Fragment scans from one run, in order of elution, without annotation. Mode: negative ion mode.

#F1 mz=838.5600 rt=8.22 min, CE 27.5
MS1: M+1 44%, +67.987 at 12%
m=91.974 i=17 / m=91.980 i=5 / m=186.108 i=4 / m=259.243 i=10 / m=267.233 i=49 / m=303.233 i=100 / m=444.990 i=5 / m=492.308 i=8 / m=644.336 i=4 / m=779.831 i=4

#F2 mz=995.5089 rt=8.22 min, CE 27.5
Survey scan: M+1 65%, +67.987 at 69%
m=91.974 i=65 / m=197.173 i=16 / m=235.137 i=19 / m=241.012 i=40 / m=279.232 i=37 / m=281.249 i=56 / m=434.228 i=18 / m=482.359 i=19 / m=551.618 i=17 / m=859.535 i=100

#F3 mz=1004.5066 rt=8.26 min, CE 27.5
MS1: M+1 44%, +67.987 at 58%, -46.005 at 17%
m=91.973 i=14 / m=91.978 i=9 / m=109.094 i=6 / m=112.987 i=100 / m=211.202 i=8 / m=332.108 i=7 / m=543.437 i=11 / m=659.789 i=9

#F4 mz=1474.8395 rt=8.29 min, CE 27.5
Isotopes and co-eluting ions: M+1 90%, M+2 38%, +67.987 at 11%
m=178.129 i=62 / m=262.092 i=68 / m=444.876 i=63 / m=841.041 i=63 / m=1474.858 i=100

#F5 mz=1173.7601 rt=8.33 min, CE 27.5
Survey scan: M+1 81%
m=91.977 i=3 / m=257.155 i=13 / m=277.181 i=3 / m=459.238 i=3 / m=605.386 i=4 / m=895.573 i=2 / m=915.601 i=2 / m=955.585 i=4 / m=1117.696 i=3 / m=1173.762 i=100

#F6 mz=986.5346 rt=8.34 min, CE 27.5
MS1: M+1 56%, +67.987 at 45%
m=91.973 i=8 / m=91.979 i=5 / m=112.987 i=100 / m=180.974 i=3

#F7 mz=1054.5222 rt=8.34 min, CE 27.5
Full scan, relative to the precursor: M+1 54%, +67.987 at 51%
m=91.971 i=16 / m=91.978 i=31 / m=112.987 i=100 / m=123.869 i=7 / m=153.086 i=7 / m=326.858 i=8

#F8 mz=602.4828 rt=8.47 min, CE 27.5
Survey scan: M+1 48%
m=66.945 i=5 / m=91.975 i=19 / m=94.003 i=4 / m=292.864 i=5 / m=602.484 i=100

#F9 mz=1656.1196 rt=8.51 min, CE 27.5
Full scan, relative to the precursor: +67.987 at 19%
m=168.044 i=4 / m=229.197 i=8 / m=255.233 i=70 / m=283.243 i=43 / m=327.233 i=100 / m=462.300 i=4 / m=480.309 i=19 / m=790.540 i=54

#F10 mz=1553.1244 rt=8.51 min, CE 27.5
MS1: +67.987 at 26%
m=168.044 i=11 / m=255.233 i=4 / m=327.233 i=5 / m=687.546 i=100 / m=790.540 i=4

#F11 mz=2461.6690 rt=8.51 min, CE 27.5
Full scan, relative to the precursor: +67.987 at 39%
m=255.233 i=73 / m=283.244 i=40 / m=327.233 i=100 / m=415.500 i=7 / m=480.310 i=17 / m=790.542 i=70 / m=791.537 i=16 / m=873.135 i=8 / m=1587.108 i=12 / m=2032.053 i=10

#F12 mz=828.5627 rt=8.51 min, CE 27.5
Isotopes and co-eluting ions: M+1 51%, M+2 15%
m=91.978 i=24 / m=152.998 i=21 / m=223.003 i=14 / m=241.013 i=67 / m=241.217 i=75 / m=279.234 i=14 / m=288.292 i=98 / m=377.210 i=41 / m=539.267 i=31 / m=828.565 i=100

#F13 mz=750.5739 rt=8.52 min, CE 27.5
m=78.960 i=7 / m=91.971 i=13 / m=91.978 i=24 / m=168.044 i=22 / m=169.048 i=8 / m=227.202 i=64 / m=255.233 i=100 / m=688.553 i=6 / m=689.554 i=5 / m=690.556 i=63

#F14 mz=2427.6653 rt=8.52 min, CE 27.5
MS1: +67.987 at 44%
m=237.359 i=18 / m=290.423 i=20 / m=327.234 i=29 / m=645.267 i=31 / m=665.356 i=22 / m=687.546 i=100 / m=709.718 i=27 / m=1047.522 i=27 / m=1325.024 i=25 / m=1423.258 i=28

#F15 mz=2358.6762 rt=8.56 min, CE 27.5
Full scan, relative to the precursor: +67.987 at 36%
m=179.542 i=6 / m=187.864 i=5 / m=188.390 i=5 / m=327.233 i=7 / m=357.267 i=8 / m=687.545 i=100 / m=688.552 i=22 / m=893.032 i=10 / m=1688.395 i=10 / m=1837.207 i=9

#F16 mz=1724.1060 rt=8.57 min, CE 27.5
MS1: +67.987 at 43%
m=143.185 i=47 / m=186.396 i=58 / m=218.769 i=53 / m=219.368 i=59 / m=517.930 i=97 / m=659.550 i=81 / m=1301.908 i=100 / m=1368.226 i=96 / m=1613.482 i=100

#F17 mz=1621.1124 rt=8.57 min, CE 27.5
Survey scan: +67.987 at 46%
m=112.987 i=100 / m=278.834 i=37 / m=303.560 i=48 / m=486.841 i=42 / m=499.281 i=38 / m=557.792 i=37 / m=687.544 i=83 / m=688.555 i=53 / m=762.460 i=40 / m=896.728 i=45

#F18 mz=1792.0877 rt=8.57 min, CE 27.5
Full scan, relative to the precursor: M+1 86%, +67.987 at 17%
m=138.639 i=47 / m=162.405 i=51 / m=178.864 i=46 / m=464.109 i=90 / m=887.712 i=94 / m=922.785 i=100 / m=961.534 i=99 / m=965.785 i=98

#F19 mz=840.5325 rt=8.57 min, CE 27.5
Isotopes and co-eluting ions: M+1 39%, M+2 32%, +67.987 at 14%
m=71.964 i=17 / m=91.973 i=68 / m=169.946 i=20 / m=255.233 i=100 / m=283.244 i=56 / m=327.233 i=75 / m=671.188 i=23

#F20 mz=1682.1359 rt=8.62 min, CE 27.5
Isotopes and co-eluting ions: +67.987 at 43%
m=255.233 i=49 / m=281.250 i=43 / m=283.244 i=41 / m=327.232 i=100 / m=328.238 i=36 / m=722.620 i=16 / m=790.539 i=23 / m=791.538 i=21 / m=816.559 i=19 / m=817.558 i=22

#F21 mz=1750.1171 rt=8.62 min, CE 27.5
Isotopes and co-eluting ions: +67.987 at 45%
m=123.465 i=43 / m=141.576 i=50 / m=178.621 i=62 / m=264.988 i=79 / m=266.449 i=73 / m=411.168 i=88 / m=754.833 i=83 / m=1237.402 i=99 / m=1434.138 i=100

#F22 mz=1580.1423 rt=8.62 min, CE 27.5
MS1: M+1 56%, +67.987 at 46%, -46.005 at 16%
m=168.044 i=13 / m=182.278 i=11 / m=222.451 i=12 / m=407.892 i=16 / m=687.544 i=100 / m=688.550 i=60 / m=1200.833 i=18 / m=1251.376 i=22 / m=1317.732 i=19

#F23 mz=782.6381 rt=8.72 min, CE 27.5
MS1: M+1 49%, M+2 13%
m=78.959 i=11 / m=168.044 i=44 / m=722.617 i=100

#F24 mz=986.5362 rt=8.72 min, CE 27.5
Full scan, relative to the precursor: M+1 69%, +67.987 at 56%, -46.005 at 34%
m=91.973 i=27 / m=112.987 i=100 / m=403.490 i=7 / m=579.144 i=9 / m=865.743 i=8

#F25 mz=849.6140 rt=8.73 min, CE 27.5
m=91.974 i=48 / m=112.987 i=19 / m=168.044 i=46 / m=199.024 i=12 / m=307.776 i=14 / m=604.307 i=12 / m=645.073 i=12 / m=789.589 i=100 / m=830.876 i=18 / m=831.038 i=17

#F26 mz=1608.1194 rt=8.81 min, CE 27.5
m=255.233 i=40 / m=259.243 i=6 / m=303.233 i=100 / m=480.311 i=11 / m=766.541 i=36

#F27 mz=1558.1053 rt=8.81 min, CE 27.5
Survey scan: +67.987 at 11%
m=253.217 i=94 / m=254.220 i=32 / m=255.233 i=100 / m=256.237 i=29 / m=303.233 i=87 / m=304.236 i=24 / m=716.531 i=26 / m=717.530 i=30 / m=766.546 i=21 / m=767.542 i=28

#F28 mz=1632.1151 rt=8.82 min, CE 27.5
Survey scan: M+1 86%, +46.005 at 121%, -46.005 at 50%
m=255.232 i=96 / m=303.233 i=100 / m=327.233 i=52 / m=480.313 i=22 / m=766.542 i=39 / m=790.542 i=37 / m=812.563 i=22 / m=909.494 i=21 / m=1088.641 i=23 / m=1248.017 i=27

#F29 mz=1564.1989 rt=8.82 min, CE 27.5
m=123.627 i=5 / m=168.044 i=9 / m=213.622 i=8 / m=303.232 i=9 / m=414.549 i=9 / m=722.618 i=100 / m=732.860 i=10 / m=762.322 i=9 / m=841.711 i=9

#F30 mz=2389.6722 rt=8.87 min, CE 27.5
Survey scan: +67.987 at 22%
m=255.233 i=37 / m=259.243 i=7 / m=303.233 i=100 / m=304.236 i=7 / m=480.310 i=13 / m=766.540 i=47 / m=767.540 i=8

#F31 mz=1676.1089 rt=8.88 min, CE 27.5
m=145.796 i=19 / m=219.946 i=22 / m=255.234 i=45 / m=303.233 i=100 / m=304.237 i=40 / m=629.396 i=27 / m=714.982 i=33 / m=766.535 i=37

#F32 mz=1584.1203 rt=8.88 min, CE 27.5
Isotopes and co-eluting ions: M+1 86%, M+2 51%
m=253.218 i=32 / m=255.233 i=29 / m=279.234 i=14 / m=281.249 i=89 / m=303.233 i=100 / m=480.305 i=9 / m=742.546 i=25 / m=758.240 i=11 / m=766.540 i=31 / m=990.932 i=10

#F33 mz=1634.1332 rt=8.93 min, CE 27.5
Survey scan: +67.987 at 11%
m=255.233 i=27 / m=259.243 i=6 / m=281.249 i=22 / m=303.233 i=100 / m=329.249 i=8 / m=480.310 i=5 / m=506.327 i=5 / m=766.540 i=17 / m=792.556 i=20

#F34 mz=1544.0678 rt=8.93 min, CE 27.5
m=244.232 i=27 / m=255.233 i=100 / m=283.242 i=49 / m=327.233 i=92 / m=763.510 i=45 / m=882.512 i=29 / m=992.910 i=31 / m=1077.839 i=26

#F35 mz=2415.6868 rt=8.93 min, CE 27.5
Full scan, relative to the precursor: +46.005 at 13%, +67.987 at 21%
m=255.233 i=33 / m=259.244 i=5 / m=281.248 i=16 / m=303.233 i=100 / m=304.238 i=14 / m=329.250 i=5 / m=480.311 i=10 / m=766.540 i=33 / m=767.537 i=5 / m=792.559 i=18

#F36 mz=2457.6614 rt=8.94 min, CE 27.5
m=175.137 i=28 / m=182.394 i=29 / m=221.658 i=32 / m=303.234 i=100 / m=367.261 i=37 / m=531.244 i=43 / m=550.201 i=40 / m=766.537 i=63 / m=813.342 i=51

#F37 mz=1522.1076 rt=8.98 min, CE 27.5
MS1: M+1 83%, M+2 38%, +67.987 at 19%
m=170.596 i=13 / m=182.954 i=11 / m=241.219 i=29 / m=288.293 i=100 / m=289.297 i=22 / m=327.492 i=12 / m=709.195 i=12 / m=740.548 i=21 / m=741.546 i=27 / m=1409.107 i=13

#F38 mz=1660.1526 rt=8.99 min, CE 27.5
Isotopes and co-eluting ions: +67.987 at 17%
m=259.244 i=7 / m=262.121 i=4 / m=262.181 i=4 / m=281.249 i=35 / m=303.233 i=100 / m=329.249 i=11 / m=506.326 i=8 / m=792.554 i=36 / m=923.135 i=5 / m=1478.440 i=6

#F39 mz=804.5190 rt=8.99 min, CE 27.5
m=168.044 i=6 / m=255.233 i=41 / m=256.237 i=36 / m=257.240 i=14 / m=279.233 i=97 / m=280.237 i=100 / m=281.240 i=42 / m=283.242 i=6 / m=327.233 i=11 / m=744.545 i=13

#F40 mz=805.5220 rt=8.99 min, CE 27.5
m=91.975 i=21 / m=255.234 i=30 / m=256.237 i=35 / m=257.240 i=17 / m=279.233 i=67 / m=280.237 i=100 / m=281.240 i=64 / m=282.242 i=15 / m=327.234 i=13 / m=328.237 i=11

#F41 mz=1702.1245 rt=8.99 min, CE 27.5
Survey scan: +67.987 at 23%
m=147.817 i=58 / m=195.399 i=57 / m=221.106 i=67 / m=246.696 i=56 / m=312.689 i=59 / m=377.804 i=72 / m=402.188 i=85 / m=489.448 i=74 / m=572.899 i=78 / m=1421.046 i=100

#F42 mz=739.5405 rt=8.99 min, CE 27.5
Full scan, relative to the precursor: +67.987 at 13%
m=78.960 i=5 / m=91.973 i=33 / m=91.980 i=13 / m=152.997 i=6 / m=241.218 i=36 / m=287.287 i=100 / m=642.259 i=3 / m=648.539 i=4 / m=677.464 i=4 / m=739.540 i=11

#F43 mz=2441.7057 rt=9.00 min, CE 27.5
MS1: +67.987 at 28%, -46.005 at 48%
m=303.234 i=100 / m=319.407 i=24 / m=354.741 i=20 / m=678.627 i=29 / m=709.628 i=28 / m=805.001 i=26 / m=1246.406 i=29 / m=1544.902 i=33

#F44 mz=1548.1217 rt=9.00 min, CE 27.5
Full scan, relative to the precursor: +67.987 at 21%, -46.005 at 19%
m=135.497 i=27 / m=148.957 i=30 / m=162.969 i=28 / m=241.218 i=40 / m=277.653 i=43 / m=288.292 i=100 / m=348.166 i=40 / m=421.006 i=39 / m=784.724 i=49 / m=857.552 i=47

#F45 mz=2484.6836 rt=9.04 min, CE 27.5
m=211.049 i=66 / m=232.944 i=68 / m=421.085 i=72 / m=702.278 i=99 / m=876.306 i=100

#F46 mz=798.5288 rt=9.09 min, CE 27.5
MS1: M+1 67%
m=91.978 i=7 / m=279.233 i=100 / m=281.249 i=31 / m=328.949 i=3

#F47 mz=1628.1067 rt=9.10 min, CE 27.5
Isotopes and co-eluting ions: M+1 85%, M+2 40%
m=112.987 i=100 / m=238.592 i=9 / m=255.235 i=19 / m=279.233 i=54 / m=364.333 i=9 / m=370.499 i=10 / m=380.374 i=9 / m=407.952 i=11 / m=742.538 i=25 / m=797.915 i=10

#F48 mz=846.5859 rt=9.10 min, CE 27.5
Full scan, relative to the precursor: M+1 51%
m=89.025 i=100 / m=91.973 i=11 / m=91.980 i=3 / m=255.234 i=6 / m=279.233 i=17

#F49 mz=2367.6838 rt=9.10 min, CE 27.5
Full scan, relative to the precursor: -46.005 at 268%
m=255.233 i=30 / m=279.233 i=100 / m=281.248 i=20 / m=303.233 i=31 / m=480.305 i=11 / m=742.540 i=40 / m=792.555 i=23 / m=1149.007 i=10 / m=1773.396 i=10 / m=2190.363 i=9

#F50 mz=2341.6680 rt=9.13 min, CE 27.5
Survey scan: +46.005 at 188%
m=208.817 i=14 / m=255.235 i=38 / m=279.234 i=100 / m=279.260 i=16 / m=303.233 i=21 / m=383.409 i=16 / m=410.333 i=21 / m=742.542 i=46 / m=1003.907 i=23 / m=2006.818 i=31

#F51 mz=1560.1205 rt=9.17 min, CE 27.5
m=255.233 i=33 / m=279.233 i=100 / m=480.310 i=6 / m=742.540 i=38

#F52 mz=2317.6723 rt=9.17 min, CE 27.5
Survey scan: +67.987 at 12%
m=255.233 i=32 / m=279.233 i=100 / m=280.236 i=8 / m=480.310 i=7 / m=742.541 i=46 / m=743.544 i=10

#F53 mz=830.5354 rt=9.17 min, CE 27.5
m=91.972 i=8 / m=168.044 i=8 / m=279.233 i=100 / m=280.237 i=97 / m=281.244 i=49 / m=282.252 i=36 / m=283.244 i=18 / m=327.233 i=26 / m=520.307 i=7 / m=770.558 i=10

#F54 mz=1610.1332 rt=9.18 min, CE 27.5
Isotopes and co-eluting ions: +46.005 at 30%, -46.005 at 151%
m=255.233 i=34 / m=279.234 i=100 / m=281.248 i=43 / m=303.232 i=97 / m=506.330 i=19 / m=742.541 i=41 / m=792.552 i=35 / m=804.933 i=18 / m=1214.956 i=17 / m=1336.664 i=18

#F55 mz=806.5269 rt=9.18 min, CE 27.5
m=91.973 i=17 / m=255.233 i=49 / m=256.237 i=32 / m=257.239 i=25 / m=279.233 i=75 / m=280.237 i=100 / m=281.239 i=75 / m=282.242 i=31 / m=283.244 i=18 / m=303.234 i=67

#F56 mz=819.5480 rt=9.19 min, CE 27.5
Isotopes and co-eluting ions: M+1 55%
m=61.988 i=100 / m=91.973 i=31 / m=148.022 i=8 / m=256.240 i=10 / m=279.232 i=24 / m=280.236 i=12 / m=281.246 i=13

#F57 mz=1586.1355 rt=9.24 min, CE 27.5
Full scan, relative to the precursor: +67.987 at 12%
m=255.234 i=17 / m=279.233 i=100 / m=281.249 i=20 / m=480.309 i=4 / m=742.541 i=17 / m=768.557 i=19

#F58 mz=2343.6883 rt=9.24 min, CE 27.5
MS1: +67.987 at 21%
m=255.234 i=24 / m=279.233 i=100 / m=280.236 i=8 / m=281.249 i=13 / m=480.309 i=4 / m=742.539 i=29 / m=743.544 i=6 / m=768.555 i=17 / m=769.555 i=5

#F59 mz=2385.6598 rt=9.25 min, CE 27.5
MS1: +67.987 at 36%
m=279.232 i=100 / m=418.258 i=48 / m=418.682 i=48 / m=491.415 i=47 / m=585.205 i=64 / m=742.547 i=62 / m=924.460 i=65 / m=954.129 i=58 / m=962.287 i=60 / m=1342.546 i=64

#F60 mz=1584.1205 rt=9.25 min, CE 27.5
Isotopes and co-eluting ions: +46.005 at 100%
m=255.233 i=90 / m=279.232 i=100 / m=303.233 i=93 / m=480.310 i=25 / m=690.710 i=25 / m=742.543 i=55 / m=766.536 i=41 / m=812.090 i=22 / m=1029.827 i=26 / m=1069.012 i=30

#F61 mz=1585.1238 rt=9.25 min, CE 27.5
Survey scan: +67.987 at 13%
m=239.470 i=12 / m=255.234 i=50 / m=279.233 i=100 / m=280.236 i=27 / m=303.233 i=45 / m=401.872 i=14 / m=706.535 i=15 / m=767.545 i=18 / m=850.819 i=18 / m=1219.272 i=18

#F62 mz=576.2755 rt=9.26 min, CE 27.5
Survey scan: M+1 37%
m=87.103 i=47 / m=89.008 i=50 / m=91.976 i=100 / m=487.290 i=72 / m=531.274 i=63

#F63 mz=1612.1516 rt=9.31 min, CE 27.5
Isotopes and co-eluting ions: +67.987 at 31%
m=279.202 i=5 / m=279.233 i=100 / m=280.236 i=23 / m=281.249 i=39 / m=282.252 i=8 / m=506.324 i=5 / m=768.554 i=21 / m=769.562 i=13 / m=1579.924 i=3

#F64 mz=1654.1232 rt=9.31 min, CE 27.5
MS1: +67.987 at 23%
m=150.081 i=29 / m=190.604 i=23 / m=198.273 i=25 / m=208.428 i=25 / m=251.495 i=29 / m=279.233 i=100 / m=315.809 i=36 / m=351.343 i=32 / m=370.336 i=32

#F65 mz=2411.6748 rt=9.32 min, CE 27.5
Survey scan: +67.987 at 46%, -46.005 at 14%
m=174.901 i=23 / m=194.267 i=23 / m=214.359 i=27 / m=279.233 i=100 / m=351.340 i=37 / m=528.648 i=34 / m=1199.376 i=38 / m=1278.433 i=39 / m=1537.511 i=48 / m=2327.341 i=52

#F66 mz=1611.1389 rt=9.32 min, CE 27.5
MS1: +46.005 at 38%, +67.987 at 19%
m=230.364 i=18 / m=255.235 i=42 / m=279.234 i=100 / m=281.249 i=23 / m=291.869 i=20 / m=303.233 i=78 / m=312.022 i=17 / m=342.529 i=21 / m=389.045 i=18 / m=442.198 i=23

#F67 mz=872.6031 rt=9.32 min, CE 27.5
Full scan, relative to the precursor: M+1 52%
m=89.025 i=100 / m=91.978 i=24 / m=112.987 i=35 / m=157.977 i=7 / m=279.233 i=18 / m=324.947 i=7 / m=349.278 i=7 / m=463.325 i=7 / m=493.474 i=8 / m=690.670 i=7

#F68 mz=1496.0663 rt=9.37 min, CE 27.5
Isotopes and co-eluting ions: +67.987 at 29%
m=173.902 i=19 / m=239.099 i=20 / m=303.234 i=100 / m=305.911 i=23 / m=338.167 i=21 / m=380.859 i=20 / m=784.238 i=26 / m=785.291 i=22

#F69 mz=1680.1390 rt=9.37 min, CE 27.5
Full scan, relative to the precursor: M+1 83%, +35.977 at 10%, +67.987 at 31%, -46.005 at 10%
m=118.630 i=39 / m=130.972 i=37 / m=715.814 i=71 / m=1251.583 i=100

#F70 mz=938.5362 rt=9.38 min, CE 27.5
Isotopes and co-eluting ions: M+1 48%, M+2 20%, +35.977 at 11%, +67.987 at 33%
m=91.972 i=15 / m=91.978 i=12 / m=112.987 i=100 / m=222.031 i=7 / m=361.209 i=6 / m=504.202 i=6 / m=511.780 i=7 / m=517.261 i=8 / m=709.859 i=7 / m=935.782 i=7

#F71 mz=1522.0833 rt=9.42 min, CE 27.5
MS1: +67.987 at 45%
m=137.909 i=9 / m=175.878 i=12 / m=211.645 i=10 / m=213.270 i=11 / m=216.667 i=9 / m=259.245 i=11 / m=281.249 i=35 / m=303.233 i=100 / m=460.941 i=10 / m=1166.696 i=12

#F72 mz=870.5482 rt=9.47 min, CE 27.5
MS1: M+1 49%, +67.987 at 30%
m=91.975 i=21 / m=109.058 i=5 / m=112.987 i=100 / m=163.879 i=5 / m=398.081 i=6 / m=432.000 i=5 / m=731.266 i=6 / m=754.003 i=6

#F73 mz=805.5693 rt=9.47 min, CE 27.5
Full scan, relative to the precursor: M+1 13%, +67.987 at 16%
m=91.974 i=43 / m=255.233 i=32 / m=256.237 i=24 / m=257.241 i=17 / m=279.233 i=61 / m=280.237 i=100 / m=281.240 i=48 / m=288.293 i=18 / m=462.364 i=17 / m=745.551 i=18

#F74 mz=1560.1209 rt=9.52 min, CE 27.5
m=136.325 i=46 / m=140.740 i=49 / m=187.846 i=44 / m=279.234 i=100 / m=368.476 i=64 / m=374.878 i=71 / m=381.051 i=64 / m=1012.373 i=77 / m=1313.793 i=73 / m=1335.498 i=82

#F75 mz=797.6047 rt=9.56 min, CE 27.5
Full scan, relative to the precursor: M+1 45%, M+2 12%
m=168.044 i=3 / m=241.218 i=34 / m=288.293 i=100 / m=466.294 i=5 / m=737.580 i=5

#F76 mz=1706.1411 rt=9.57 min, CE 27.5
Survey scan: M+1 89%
m=241.013 i=15 / m=283.264 i=21 / m=303.233 i=19 / m=419.256 i=16 / m=475.142 i=6 / m=581.308 i=10 / m=767.761 i=6 / m=885.550 i=100 / m=1159.389 i=6 / m=1217.858 i=7

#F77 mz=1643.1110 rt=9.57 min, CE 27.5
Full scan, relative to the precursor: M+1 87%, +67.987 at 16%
m=152.996 i=6 / m=241.013 i=18 / m=283.266 i=21 / m=303.233 i=25 / m=419.260 i=13 / m=535.561 i=6 / m=581.316 i=11 / m=714.286 i=8 / m=885.551 i=100 / m=1215.484 i=8

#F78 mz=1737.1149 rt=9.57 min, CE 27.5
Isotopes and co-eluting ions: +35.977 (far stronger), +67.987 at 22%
m=241.012 i=26 / m=283.264 i=33 / m=303.233 i=21 / m=581.315 i=16 / m=885.551 i=100 / m=886.556 i=80 / m=935.629 i=14 / m=1186.800 i=14 / m=1215.074 i=16 / m=1711.609 i=14

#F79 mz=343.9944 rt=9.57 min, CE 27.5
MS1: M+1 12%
m=75.083 i=30 / m=91.978 i=38 / m=103.922 i=43 / m=175.107 i=29 / m=234.289 i=27 / m=256.016 i=57 / m=300.005 i=100 / m=343.996 i=70

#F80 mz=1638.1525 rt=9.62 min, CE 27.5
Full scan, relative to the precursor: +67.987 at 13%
m=152.997 i=5 / m=223.003 i=6 / m=241.012 i=21 / m=283.265 i=27 / m=303.233 i=24 / m=419.257 i=15 / m=581.310 i=15 / m=599.324 i=4 / m=885.551 i=100 / m=886.552 i=5

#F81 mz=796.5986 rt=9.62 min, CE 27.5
m=168.044 i=3 / m=241.218 i=35 / m=287.286 i=100 / m=466.292 i=4 / m=736.581 i=5

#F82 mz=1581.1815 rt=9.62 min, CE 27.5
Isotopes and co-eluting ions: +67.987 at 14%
m=241.218 i=25 / m=255.233 i=35 / m=279.231 i=22 / m=288.293 i=96 / m=289.297 i=28 / m=305.249 i=100 / m=306.253 i=29 / m=737.586 i=31 / m=768.556 i=31 / m=769.559 i=29

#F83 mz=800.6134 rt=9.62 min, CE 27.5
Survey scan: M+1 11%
m=91.972 i=18 / m=91.978 i=31 / m=241.218 i=30 / m=242.221 i=32 / m=243.225 i=13 / m=279.233 i=7 / m=288.293 i=76 / m=289.296 i=100 / m=290.299 i=53 / m=291.303 i=13

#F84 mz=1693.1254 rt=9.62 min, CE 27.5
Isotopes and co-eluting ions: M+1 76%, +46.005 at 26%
m=241.013 i=17 / m=283.265 i=23 / m=303.233 i=25 / m=419.255 i=12 / m=581.311 i=16 / m=771.579 i=7 / m=868.969 i=6 / m=885.550 i=100 / m=919.263 i=7 / m=977.862 i=7

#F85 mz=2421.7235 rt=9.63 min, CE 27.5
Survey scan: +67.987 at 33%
m=241.013 i=17 / m=283.263 i=24 / m=303.233 i=24 / m=419.258 i=11 / m=420.263 i=7 / m=581.310 i=15 / m=885.552 i=100 / m=886.560 i=29 / m=1044.831 i=7 / m=2375.642 i=8

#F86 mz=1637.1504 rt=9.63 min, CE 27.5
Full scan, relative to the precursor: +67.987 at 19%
m=217.688 i=20 / m=241.013 i=36 / m=255.234 i=51 / m=283.263 i=46 / m=303.234 i=43 / m=305.248 i=49 / m=323.564 i=18 / m=535.360 i=24 / m=731.838 i=27 / m=885.547 i=100

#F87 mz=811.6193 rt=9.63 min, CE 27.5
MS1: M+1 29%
m=69.945 i=6 / m=91.972 i=13 / m=91.978 i=14 / m=203.884 i=6 / m=225.046 i=7 / m=241.217 i=35 / m=288.293 i=100 / m=303.232 i=43 / m=304.236 i=40 / m=608.531 i=7

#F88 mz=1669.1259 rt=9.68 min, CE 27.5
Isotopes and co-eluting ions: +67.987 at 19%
m=152.997 i=7 / m=223.002 i=6 / m=241.012 i=21 / m=283.264 i=30 / m=297.038 i=4 / m=303.233 i=28 / m=419.258 i=14 / m=581.309 i=14 / m=885.551 i=100

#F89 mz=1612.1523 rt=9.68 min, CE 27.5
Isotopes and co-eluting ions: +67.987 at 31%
m=184.525 i=9 / m=233.548 i=8 / m=255.233 i=46 / m=262.088 i=10 / m=279.233 i=20 / m=305.249 i=100 / m=390.581 i=11 / m=413.024 i=10 / m=739.794 i=12 / m=768.557 i=42

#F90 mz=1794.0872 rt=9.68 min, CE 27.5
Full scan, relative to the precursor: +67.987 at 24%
m=241.012 i=30 / m=283.264 i=30 / m=303.233 i=21 / m=304.236 i=6 / m=419.257 i=17 / m=581.308 i=13 / m=599.325 i=6 / m=885.552 i=100 / m=886.554 i=48 / m=1240.499 i=7

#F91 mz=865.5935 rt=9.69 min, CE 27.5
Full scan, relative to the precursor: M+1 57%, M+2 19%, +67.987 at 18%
m=91.972 i=15 / m=91.978 i=26 / m=112.987 i=100 / m=129.173 i=9 / m=255.240 i=9 / m=515.069 i=8 / m=747.046 i=9 / m=760.132 i=9

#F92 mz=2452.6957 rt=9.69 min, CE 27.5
m=241.013 i=21 / m=283.264 i=26 / m=303.234 i=39 / m=419.261 i=17 / m=581.310 i=22 / m=684.018 i=14 / m=885.547 i=100 / m=886.565 i=20 / m=1068.241 i=16 / m=1313.418 i=18

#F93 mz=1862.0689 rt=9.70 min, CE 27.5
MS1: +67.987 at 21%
m=241.013 i=37 / m=255.682 i=21 / m=268.514 i=21 / m=283.265 i=30 / m=356.382 i=16 / m=419.259 i=25 / m=581.308 i=24 / m=672.559 i=22 / m=710.791 i=21 / m=885.552 i=100

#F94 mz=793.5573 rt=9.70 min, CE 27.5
m=84.995 i=30 / m=91.977 i=100 / m=213.812 i=33 / m=232.060 i=31 / m=255.233 i=84 / m=256.238 i=42 / m=283.263 i=38 / m=301.217 i=40 / m=329.250 i=43 / m=459.895 i=32

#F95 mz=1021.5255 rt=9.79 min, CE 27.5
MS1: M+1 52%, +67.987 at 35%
m=91.972 i=25 / m=91.978 i=25 / m=197.195 i=13 / m=241.013 i=31 / m=283.264 i=29 / m=303.234 i=34 / m=581.313 i=12 / m=648.112 i=14 / m=762.048 i=15 / m=885.552 i=100

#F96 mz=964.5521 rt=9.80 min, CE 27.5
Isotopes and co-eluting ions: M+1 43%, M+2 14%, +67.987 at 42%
m=91.976 i=42 / m=112.987 i=100 / m=194.782 i=8 / m=279.833 i=9 / m=714.259 i=9 / m=817.633 i=9

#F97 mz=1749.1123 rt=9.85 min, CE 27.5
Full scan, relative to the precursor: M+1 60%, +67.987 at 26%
m=201.711 i=24 / m=207.908 i=32 / m=210.647 i=36 / m=283.263 i=35 / m=286.174 i=30 / m=316.473 i=33 / m=542.721 i=38 / m=861.551 i=100 / m=862.547 i=62 / m=885.553 i=98

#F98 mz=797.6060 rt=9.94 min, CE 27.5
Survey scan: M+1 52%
m=91.976 i=3 / m=168.044 i=3 / m=241.218 i=35 / m=288.293 i=100 / m=466.295 i=4 / m=737.583 i=6

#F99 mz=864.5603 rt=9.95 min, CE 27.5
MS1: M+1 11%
m=91.973 i=100 / m=241.013 i=58 / m=279.233 i=70 / m=280.236 i=65 / m=283.265 i=95 / m=284.270 i=50 / m=331.264 i=66 / m=352.970 i=44 / m=722.497 i=43 / m=864.558 i=94

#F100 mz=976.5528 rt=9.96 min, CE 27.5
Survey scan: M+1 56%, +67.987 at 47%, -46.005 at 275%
m=91.975 i=19 / m=112.987 i=100 / m=292.033 i=17 / m=322.231 i=14

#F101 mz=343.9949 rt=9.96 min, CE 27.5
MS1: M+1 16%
m=91.975 i=66 / m=256.015 i=55 / m=272.142 i=36 / m=300.005 i=100 / m=343.995 i=87

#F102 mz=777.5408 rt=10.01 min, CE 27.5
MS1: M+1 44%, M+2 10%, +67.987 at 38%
m=91.974 i=11 / m=140.013 i=4 / m=196.038 i=4 / m=209.005 i=4 / m=241.218 i=37 / m=288.293 i=100 / m=311.321 i=3 / m=344.793 i=4 / m=438.262 i=7 / m=709.549 i=9

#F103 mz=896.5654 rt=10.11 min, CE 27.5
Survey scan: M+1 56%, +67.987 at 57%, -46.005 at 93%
m=91.973 i=31 / m=112.987 i=100 / m=124.910 i=10 / m=186.080 i=13 / m=203.826 i=11 / m=280.008 i=11 / m=435.089 i=11 / m=497.557 i=14 / m=712.904 i=13

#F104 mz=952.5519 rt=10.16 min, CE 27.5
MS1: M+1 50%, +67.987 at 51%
m=91.972 i=7 / m=91.978 i=10 / m=112.987 i=100 / m=808.135 i=5 / m=811.004 i=5

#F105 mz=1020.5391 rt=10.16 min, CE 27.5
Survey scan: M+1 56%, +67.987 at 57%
m=91.976 i=37 / m=112.987 i=100 / m=180.975 i=11 / m=319.819 i=9 / m=340.664 i=8 / m=348.834 i=7 / m=474.947 i=8 / m=529.687 i=7 / m=821.670 i=7 / m=879.290 i=7

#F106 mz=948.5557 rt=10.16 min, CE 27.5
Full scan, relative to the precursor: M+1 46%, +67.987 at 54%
m=91.975 i=44 / m=112.987 i=100 / m=473.402 i=23 / m=474.401 i=13 / m=753.932 i=10 / m=817.749 i=12 / m=879.911 i=10

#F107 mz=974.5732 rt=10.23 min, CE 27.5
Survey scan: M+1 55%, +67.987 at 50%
m=79.005 i=11 / m=91.975 i=21 / m=107.146 i=15 / m=110.051 i=12 / m=112.987 i=100 / m=593.832 i=16

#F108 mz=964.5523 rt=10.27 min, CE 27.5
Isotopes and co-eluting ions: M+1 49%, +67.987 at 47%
m=91.973 i=88 / m=112.987 i=100 / m=161.863 i=21 / m=269.192 i=24 / m=275.135 i=25 / m=365.925 i=26 / m=381.754 i=23 / m=385.746 i=22 / m=592.548 i=27

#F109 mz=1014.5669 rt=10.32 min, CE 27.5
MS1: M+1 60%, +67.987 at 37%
m=91.976 i=13 / m=112.987 i=100 / m=180.975 i=4 / m=394.385 i=3 / m=942.521 i=3

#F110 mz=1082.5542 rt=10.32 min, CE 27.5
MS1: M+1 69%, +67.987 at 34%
m=91.972 i=16 / m=91.978 i=42 / m=104.887 i=6 / m=112.987 i=100 / m=162.058 i=6 / m=602.282 i=7 / m=1017.292 i=7

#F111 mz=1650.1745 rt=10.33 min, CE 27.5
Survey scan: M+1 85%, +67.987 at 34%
m=269.251 i=31 / m=279.233 i=98 / m=283.265 i=39 / m=303.235 i=35 / m=327.233 i=100 / m=725.725 i=33 / m=741.422 i=33 / m=756.553 i=38 / m=973.399 i=38 / m=1510.063 i=39

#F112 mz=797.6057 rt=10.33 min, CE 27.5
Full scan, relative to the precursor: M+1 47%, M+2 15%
m=91.975 i=14 / m=241.218 i=35 / m=258.087 i=6 / m=288.292 i=100

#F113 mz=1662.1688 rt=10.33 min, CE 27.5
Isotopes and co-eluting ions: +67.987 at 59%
m=132.266 i=39 / m=229.042 i=48 / m=229.979 i=48 / m=232.730 i=49 / m=234.586 i=58 / m=241.568 i=59 / m=283.266 i=100 / m=327.230 i=99 / m=369.314 i=64 / m=388.560 i=59

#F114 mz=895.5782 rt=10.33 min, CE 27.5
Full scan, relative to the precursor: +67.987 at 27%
m=91.972 i=100 / m=91.979 i=60 / m=181.098 i=40 / m=260.769 i=34 / m=405.275 i=46 / m=699.413 i=41

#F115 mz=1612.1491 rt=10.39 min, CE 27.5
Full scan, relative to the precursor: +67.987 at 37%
m=255.233 i=100 / m=255.259 i=8 / m=283.239 i=9 / m=283.268 i=35 / m=327.233 i=52 / m=508.340 i=12 / m=716.582 i=15 / m=718.541 i=35 / m=818.577 i=26 / m=1385.161 i=8

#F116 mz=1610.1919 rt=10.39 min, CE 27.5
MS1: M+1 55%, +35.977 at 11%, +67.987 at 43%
m=168.044 i=15 / m=233.390 i=5 / m=281.247 i=6 / m=327.234 i=8 / m=580.528 i=7 / m=598.305 i=7 / m=625.813 i=7 / m=715.578 i=100 / m=716.581 i=77 / m=724.153 i=7

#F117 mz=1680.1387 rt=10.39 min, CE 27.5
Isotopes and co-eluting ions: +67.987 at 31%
m=148.925 i=41 / m=156.385 i=49 / m=179.173 i=50 / m=216.107 i=57 / m=255.234 i=67 / m=256.150 i=57 / m=289.304 i=60 / m=403.904 i=63 / m=624.323 i=82 / m=1494.880 i=100

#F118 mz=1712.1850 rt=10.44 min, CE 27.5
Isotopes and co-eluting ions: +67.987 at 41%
m=283.242 i=28 / m=283.268 i=62 / m=284.269 i=10 / m=327.233 i=100 / m=328.237 i=25 / m=508.341 i=21 / m=706.546 i=7 / m=818.573 i=36 / m=819.579 i=19 / m=1069.529 i=7

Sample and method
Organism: Mus musculus
Mass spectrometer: Thermo Q Exactive Orbitrap
This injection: material: blood plasma; treatment: vehicle; medium: control diet; sample source: Plasma; chromatography: Reversed phase; Thermo Acclaim C30 (150 x 2.1mm,3um); diet: ctrl
Dataset: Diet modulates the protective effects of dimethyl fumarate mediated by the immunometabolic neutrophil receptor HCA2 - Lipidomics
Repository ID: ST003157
